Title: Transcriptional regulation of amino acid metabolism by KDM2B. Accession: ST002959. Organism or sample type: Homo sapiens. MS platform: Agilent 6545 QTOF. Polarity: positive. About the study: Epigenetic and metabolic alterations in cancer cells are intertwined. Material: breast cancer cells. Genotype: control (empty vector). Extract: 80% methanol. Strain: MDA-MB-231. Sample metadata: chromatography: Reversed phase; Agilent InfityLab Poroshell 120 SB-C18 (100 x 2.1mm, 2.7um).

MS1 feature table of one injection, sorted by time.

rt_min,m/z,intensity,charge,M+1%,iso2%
17.37,575.5386,2.4e5,-,-,-
17.39,130.1589,9.2e5,-,-,-
17.39,129.9795,3.8e5,-,-,-
17.39,97.0451,2.4e5,-,-,-
17.39,309.2896,1.7e5,-,-,-
17.40,232.1902,2.9e5,-,-,-
17.40,128.1068,2.8e5,-,-,-
17.41,414.4204,1.2e6,-,-,-
17.41,828.8297,5.6e5,-,-,-
17.41,479.3567,4.5e5,-,-,-
17.41,592.4314,4.2e5,-,-,-
17.41,487.4352,3.4e5,-,-,-
17.41,723.2693,3.0e5,-,-,-
17.41,592.3200,2.7e5,-,-,-
17.41,596.4350,2.3e5,-,-,-
17.41,577.3384,1.9e5,-,-,-
17.42,529.3203,5.2e5,-,-,-
17.42,200.2003,2.5e5,-,-,-
17.42,728.4601,2.2e5,-,-,-
17.42,253.1794,1.8e5,-,-,-
17.43,533.4623,6.7e5,-,-,-
17.43,424.3633,4.0e5,-,-,-
17.43,475.4545,3.8e5,-,-,-
17.43,141.0574,3.7e5,-,-,-
17.43,501.3782,3.5e5,-,-,-
17.43,325.3105,2.7e5,-,-,-
17.43,687.5569,2.7e5,-,-,-
17.43,85.0460,2.3e5,-,-,-
17.43,654.4961,2.3e5,-,-,-
17.43,177.1383,2.0e5,-,-,-
17.44,525.4880,1.2e6,-,-,-
17.44,199.0448,4.4e5,-,-,-
17.44,703.9494,3.8e5,-,-,-
17.44,525.3250,3.7e5,-,-,-
17.44,538.4529,3.2e5,-,-,-
17.44,738.6242,2.3e5,-,-,-
17.45,482.4376,3.9e5,-,-,-
17.45,97.0650,3.3e5,-,-,-
17.45,518.4754,2.6e5,-,-,-
17.45,1018.7070,2.6e5,-,-,-
17.45,554.1745,2.6e5,-,-,-
17.45,285.2414,2.5e5,-,-,-
17.45,724.6046,2.0e5,-,-,-
17.46,515.4681,9.0e5,-,-,-
17.46,154.0570,5.0e5,-,-,-
17.46,680.5465,4.0e5,-,-,-
17.46,355.3377,3.1e5,-,-,-
17.46,507.3871,2.8e5,-,-,-
17.46,581.4615,2.5e5,-,-,-
17.46,632.4982,1.8e5,-,-,-
17.48,396.4069,4.4e5,-,-,-
17.48,437.2238,3.9e5,-,-,-
17.48,393.3391,3.4e5,-,-,-
17.48,108.0809,2.8e5,-,-,-
17.48,560.3498,2.7e5,-,-,-
17.48,83.0859,2.6e5,-,-,-
17.48,319.2946,1.9e5,-,-,-
17.49,269.2260,3.3e5,-,-,-
17.50,389.3611,5.2e5,-,-,-
17.50,496.3394,4.8e5,-,-,-
17.50,615.4313,4.0e5,-,-,-
17.50,592.4308,3.8e5,-,-,-
17.50,469.4252,3.8e5,-,-,-
17.50,556.4419,2.9e5,-,-,-
17.50,404.3624,2.8e5,-,-,-
17.51,381.3829,5.8e5,-,-,-
17.51,280.2630,5.5e5,-,-,-
17.51,837.7838,2.8e5,-,-,-
17.51,85.1005,2.7e5,-,-,-
17.51,176.1431,2.5e5,-,-,-
17.51,126.0260,2.3e5,-,-,-
17.51,227.2110,2.1e5,-,-,-
17.52,514.3782,1.2e6,-,-,-
17.52,101.0408,1.1e6,-,-,-
17.52,842.8518,3.7e5,-,-,-
17.52,843.8550,3.5e5,-,-,-
17.52,504.4590,2.7e5,-,-,-
17.52,687.4334,2.4e5,-,-,-
17.52,237.0783,1.8e5,-,-,-
17.53,414.4196,9.1e5,-,-,-
17.53,478.3892,7.0e5,-,-,-
17.53,512.4733,4.3e5,-,-,-
17.53,368.3875,3.4e5,-,-,-
17.53,853.8205,2.7e5,-,-,-
17.53,169.1331,2.7e5,-,-,-
17.53,195.0150,2.1e5,-,-,-
17.54,215.1822,6.6e5,-,-,-
17.54,479.4265,4.5e5,-,-,-
17.54,736.5403,2.9e5,-,-,-
17.54,185.1645,2.9e5,-,-,-
17.54,596.4354,2.5e5,-,-,-
17.54,594.3908,2.3e5,-,-,-
17.56,605.3341,5.7e5,-,-,-
17.56,89.0794,3.8e5,-,-,-
17.56,614.5702,3.5e5,-,-,-
17.56,397.4033,3.3e5,-,-,-
17.56,709.5989,2.9e5,-,-,-
17.57,324.3074,9.8e5,-,-,-
17.57,584.5212,3.7e5,-,-,-
17.57,135.0802,3.2e5,-,-,-
17.57,681.4829,2.8e5,-,-,-
17.58,191.1458,3.6e5,-,-,-
17.58,658.5263,3.0e5,-,-,-
17.58,378.3565,2.6e5,-,-,-
17.59,348.3003,5.3e5,-,-,-
17.59,184.9850,3.3e5,-,-,-
17.59,705.5855,3.2e5,-,-,-
17.59,85.0460,2.5e5,-,-,-
17.59,290.1590,2.5e5,-,-,-
17.60,350.3261,5.6e5,-,-,-
17.60,377.3241,4.4e5,-,-,-
17.60,214.0891,3.5e5,-,-,-
17.60,945.8742,3.0e5,-,-,-
17.60,108.0809,1.7e5,-,-,-
17.61,394.3510,1.1e6,-,-,-
17.61,614.4286,6.9e5,-,-,-
17.61,439.3954,5.2e5,-,-,-
17.61,501.3783,2.9e5,-,-,-
17.61,141.0386,2.9e5,-,-,-
17.62,580.4579,7.1e5,-,-,-
17.62,373.3764,5.7e5,-,-,-
17.62,181.0377,3.8e5,-,-,-
17.62,520.4237,3.6e5,-,-,-
17.63,588.3976,4.7e5,-,-,-
17.63,485.4554,4.5e5,-,-,-
17.63,555.4419,3.9e5,-,-,-
17.63,146.9736,2.9e5,-,-,-
17.63,575.5387,2.6e5,-,-,-
17.65,425.3801,1.2e6,-,-,-
17.65,484.4613,5.7e5,-,-,-
17.65,396.4061,5.5e5,-,-,-
17.65,620.4616,2.6e5,-,-,-
17.65,196.0022,2.5e5,-,-,-
17.66,498.4693,4.2e5,-,-,-
17.67,367.3354,1.2e6,-,-,-
17.67,730.7251,8.3e5,-,-,-
17.67,954.7107,3.9e5,-,-,-
17.67,184.9853,3.5e5,-,-,-
17.67,200.2003,2.2e5,-,-,-
17.68,414.4100,9.5e5,-,-,-
17.68,702.5338,7.4e5,-,-,-
17.68,469.4259,3.7e5,-,-,-
17.68,97.7307,3.6e5,-,-,-
17.68,111.0284,2.9e5,-,-,-
17.68,227.2112,2.5e5,-,-,-
17.69,600.5520,1.5e6,-,-,-
17.69,658.5065,1.0e6,1,46,-
17.69,484.4544,7.6e5,-,-,-
17.69,300.2891,4.4e5,-,-,-
17.69,404.3624,3.0e5,-,-,-
17.69,211.1799,2.3e5,-,-,-
17.70,534.4354,1.5e6,1,43,-
17.70,537.4535,1.4e6,-,-,-
17.70,133.1010,7.2e5,-,-,-
17.70,631.4959,5.2e5,-,-,-
17.70,132.1017,4.1e5,-,-,-
17.70,746.5607,3.6e5,-,-,-
17.70,148.1116,2.5e5,-,-,-
17.70,176.1178,2.4e5,-,-,-
17.71,141.0574,5.7e5,-,-,-
17.71,474.4589,5.4e5,-,-,-
17.71,194.1534,3.8e5,-,-,-
17.71,512.4724,3.6e5,-,-,-
17.71,736.5412,3.3e5,-,-,-
17.71,703.5379,3.0e5,-,-,-
17.71,158.0116,2.5e5,-,-,-
17.71,946.8262,2.4e5,-,-,-
17.71,253.1790,2.1e5,-,-,-
17.72,669.5331,4.1e5,-,-,-
17.72,191.1267,3.9e5,-,-,-
17.72,133.9596,2.4e5,-,-,-
17.74,183.1010,2.5e5,-,-,-
17.74,119.9802,2.2e5,-,-,-
17.75,200.1638,1.3e6,-,-,-
17.75,672.5644,1.1e6,-,-,-
17.75,571.4583,9.3e5,-,-,-
17.75,578.4973,6.1e5,-,-,-
17.75,397.3851,5.7e5,-,-,-
17.75,687.5568,4.3e5,-,-,-
17.75,232.1900,3.2e5,-,-,-
17.75,481.4543,2.7e5,-,-,-
17.76,309.2888,5.7e5,-,-,-
17.76,823.8068,4.7e5,1,77,-
17.76,391.2836,4.2e5,-,-,-
17.76,323.2061,4.1e5,-,-,-
17.76,709.5989,2.6e5,-,-,-
17.76,364.2763,2.3e5,-,-,-
17.77,111.0108,4.3e5,-,-,-
17.77,97.0453,3.2e5,-,-,-
17.77,538.4545,2.5e5,-,-,-
17.78,395.4044,1.3e6,-,-,-
17.78,181.1694,4.4e5,-,-,-
17.78,608.4541,4.4e5,-,-,-
17.78,208.0108,4.0e5,-,-,-
17.78,775.2507,3.3e5,-,-,-
17.78,810.7874,3.2e5,-,-,-
17.78,905.8248,3.0e5,-,-,-
17.78,461.3614,3.0e5,-,-,-
17.78,169.1330,2.6e5,-,-,-
17.78,269.2580,2.3e5,-,-,-
17.79,367.3355,1.1e6,1,32,-
17.79,876.7663,5.1e5,-,-,-
17.79,396.3640,5.0e5,-,-,-
17.79,115.0754,3.6e5,-,-,-
17.79,330.3249,3.6e5,-,-,-
17.80,605.4428,8.7e5,-,-,-
17.80,999.8087,5.4e5,-,-,-
17.80,744.7060,3.8e5,-,-,-
17.80,571.5291,3.6e5,-,-,-
17.80,561.3462,3.4e5,-,-,-
17.80,405.2989,2.8e5,-,-,-
17.80,108.0809,2.7e5,-,-,-
17.80,195.1853,2.6e5,-,-,-
17.80,119.0854,2.2e5,-,-,-
17.81,454.4425,1.1e6,-,-,-
17.81,191.1536,3.7e5,-,-,-
17.81,982.7966,2.9e5,-,-,-
17.81,632.4976,2.7e5,-,-,-
17.81,541.3357,2.5e5,-,-,-
17.81,423.4023,2.5e5,-,-,-
17.81,271.2443,2.0e5,-,-,-
17.83,356.3512,1.1e6,-,-,-
17.83,478.3894,7.8e5,-,-,-
17.83,354.3254,5.1e5,-,-,-
17.84,841.8085,1.0e6,-,-,-
17.84,205.9873,9.9e5,-,-,-
17.84,467.4635,9.0e5,-,-,-
17.84,574.5371,7.2e5,-,-,-
17.84,583.4913,3.8e5,-,-,-
17.84,1081.7035,3.3e5,-,-,-
17.85,403.3602,1.1e6,-,-,-
17.85,708.5104,7.3e5,-,-,-
17.85,313.2729,6.5e5,-,-,-
17.85,439.4325,6.4e5,-,-,-
17.85,569.4387,5.8e5,-,-,-
17.85,381.3737,5.5e5,-,-,-
17.85,650.6610,5.4e5,-,-,-
17.85,487.4345,4.7e5,-,-,-
17.86,155.0730,1.2e6,-,-,-
17.86,140.0414,5.4e5,-,-,-
17.86,842.8511,4.2e5,-,-,-
17.86,181.0492,4.2e5,-,-,-
17.86,534.4721,4.0e5,-,-,-
17.86,114.0913,3.6e5,-,-,-
17.86,354.3361,3.5e5,-,-,-
17.86,329.0049,2.5e5,-,-,-
17.87,486.4692,1.4e6,-,-,-
17.87,117.0367,1.4e6,-,-,-
17.87,331.3020,1.1e6,-,-,-
17.87,451.3942,8.4e5,-,-,-
17.87,601.5552,7.8e5,-,-,-
17.87,474.4590,7.5e5,-,-,-
17.87,389.3610,6.3e5,-,-,-
17.87,673.5640,5.7e5,-,-,-
17.87,615.4312,5.0e5,-,-,-
17.87,593.3894,4.3e5,-,-,-
17.87,229.1985,3.7e5,-,-,-
17.87,185.0836,3.5e5,-,-,-
17.87,327.3070,3.2e5,-,-,-
17.87,590.5320,3.2e5,-,-,-
17.88,363.2742,9.5e5,-,-,-
17.88,297.1539,9.5e5,-,-,-
17.88,607.4047,8.9e5,-,-,-
17.88,706.6000,8.6e5,-,-,-
17.88,821.7949,8.2e5,-,-,-
17.88,466.4426,6.4e5,-,-,-
17.88,1018.7092,4.4e5,-,-,-
17.88,85.1003,3.0e5,-,-,-
17.88,646.3606,2.7e5,-,-,-
17.89,627.4680,1.4e6,-,-,-
17.89,383.3329,9.8e5,-,-,-
17.89,476.4127,9.2e5,-,-,-
17.89,370.3201,7.1e5,-,-,-
17.89,484.4574,6.3e5,-,-,-
17.89,474.4494,4.6e5,-,-,-
17.89,955.7125,3.1e5,-,-,-
17.90,463.3927,7.1e5,-,-,-
17.90,907.6998,2.8e5,-,-,-
17.90,610.1842,2.6e5,-,-,-
17.90,135.0802,2.2e5,-,-,-
17.92,589.5583,8.7e5,-,-,-
17.92,708.5956,6.6e5,-,-,-
17.92,110.0311,4.8e5,-,-,-
17.92,557.4773,3.9e5,-,-,-
17.92,925.8049,2.4e5,-,-,-
17.93,479.3571,7.4e5,-,-,-
17.93,216.1592,5.9e5,-,-,-
17.93,313.2917,5.7e5,-,-,-
17.93,368.4246,5.2e5,-,-,-
17.93,215.0396,4.8e5,-,-,-
17.93,283.1386,4.2e5,-,-,-
17.93,132.0474,4.0e5,-,-,-
17.93,325.3103,2.9e5,-,-,-
17.93,384.3369,2.7e5,-,-,-
17.94,101.0963,1.1e6,-,-,-
17.94,453.4109,1.1e6,-,-,-
17.94,180.1127,4.4e5,-,-,-
17.94,592.3198,3.7e5,-,-,-
17.95,205.1615,7.0e5,-,-,-
17.95,439.4318,6.1e5,-,-,-
17.95,258.2786,5.0e5,-,-,-
17.95,214.1797,4.1e5,-,-,-
17.95,627.2445,3.4e5,-,-,-
17.95,526.3258,3.4e5,-,-,-
17.95,881.7598,3.2e5,-,-,-
17.95,482.3675,3.0e5,-,-,-
17.95,236.0736,2.7e5,-,-,-
17.95,330.3254,2.4e5,-,-,-
17.96,232.1902,3.1e5,-,-,-
17.96,208.0110,2.6e5,-,-,-
17.97,530.4485,1.3e6,-,-,-
17.97,601.4154,1.3e6,-,-,-
17.97,425.3799,1.2e6,-,-,-
17.97,465.4485,1.2e6,-,-,-
17.97,904.8212,9.3e5,1,31,-
17.97,515.4480,6.4e5,-,-,-
17.97,147.0831,5.9e5,-,-,-
17.97,354.3254,5.2e5,-,-,-
17.97,736.5396,5.0e5,-,-,-
17.97,593.4413,4.7e5,-,-,-
17.97,638.5343,4.4e5,-,-,-
17.97,810.7878,4.4e5,-,-,-
17.97,649.4535,3.8e5,-,-,-
17.97,705.5860,3.6e5,-,-,-
17.97,393.3391,3.5e5,-,-,-
17.98,587.3997,1.3e6,-,-,-
17.98,606.4754,1.1e6,1,51,-
17.98,448.4344,1.0e6,-,-,-
17.98,862.7518,9.3e5,-,-,-
17.98,668.5330,8.3e5,-,-,-
17.98,835.7734,6.1e5,-,-,-
17.98,256.2264,5.9e5,-,-,-
17.98,761.7738,3.0e5,-,-,-
17.98,659.5264,2.8e5,-,-,-
17.99,313.2731,1.4e6,-,-,-
17.99,475.3445,5.1e5,-,-,-
17.99,575.5386,4.1e5,-,-,-
17.99,709.5983,3.8e5,-,-,-
17.99,114.0914,3.6e5,-,-,-
17.99,642.4820,2.7e5,-,-,-
18.01,196.0024,1.9e5,-,-,-
18.02,468.4582,8.0e5,-,-,-
18.02,311.1699,5.2e5,-,-,-
18.03,567.4997,1.3e6,-,-,-
18.03,131.0521,8.6e5,-,-,-
18.03,686.4311,6.7e5,-,-,-
18.03,592.4300,6.3e5,-,-,-
18.03,875.7635,6.1e5,-,-,-
18.03,925.8046,4.2e5,-,-,-
18.03,669.5334,4.1e5,-,-,-
18.03,774.2511,4.0e5,-,-,-
18.03,982.7969,4.0e5,-,-,-
18.03,239.2366,3.6e5,-,-,-
18.03,602.5344,3.2e5,-,-,-
18.03,97.0447,3.1e5,-,-,-
18.03,423.4024,3.1e5,-,-,-
18.03,271.2445,2.5e5,-,-,-
18.04,380.3693,1.3e6,-,-,-
18.04,944.8712,7.6e5,1,48,-
18.04,167.1540,7.5e5,-,-,-
18.04,359.2966,7.1e5,-,-,-
18.04,863.7521,7.0e5,-,-,-
18.04,229.0553,6.7e5,-,-,-
18.04,760.7710,5.0e5,-,-,-
18.04,128.1068,2.5e5,-,-,-
18.05,329.3225,1.2e6,-,-,-
18.05,282.2786,8.0e5,-,-,-
18.05,497.4224,5.3e5,-,-,-
18.05,503.4292,5.1e5,-,-,-
18.05,180.1126,4.9e5,-,-,-
18.05,141.0573,4.5e5,-,-,-
18.05,138.0660,3.1e5,-,-,-
18.06,408.3675,6.7e5,-,-,-
18.06,628.4659,5.5e5,-,-,-
18.06,602.4133,5.2e5,-,-,-
18.07,591.4274,1.2e6,-,-,-
18.07,533.4636,1.0e6,-,-,-
18.07,500.4851,7.5e5,-,-,-
18.07,953.7078,5.5e5,-,-,-
18.07,111.0108,4.3e5,-,-,-
18.07,905.8233,3.5e5,-,-,-
18.08,543.4620,1.5e6,-,-,-
18.08,452.4261,1.4e6,-,-,-
18.08,493.3724,1.0e6,-,-,-
18.08,641.4831,9.3e5,1,41,-
18.08,628.4975,8.5e5,-,-,-
18.08,490.4090,7.8e5,-,-,-
18.08,400.4045,6.0e5,-,-,-
18.08,313.2913,5.2e5,-,-,-
18.08,614.5701,4.9e5,-,-,-
18.08,1081.7020,4.3e5,-,-,-
18.08,881.7592,3.8e5,-,-,-
18.08,864.7521,3.3e5,-,-,-
18.08,1012.8220,2.6e5,-,-,-
18.10,1017.7058,5.8e5,-,-,-
18.10,571.5288,5.3e5,-,-,-
18.10,512.4734,4.4e5,-,-,-
18.10,176.1430,3.0e5,-,-,-
18.10,957.8474,2.9e5,-,-,-
18.11,343.3019,9.7e5,-,-,-
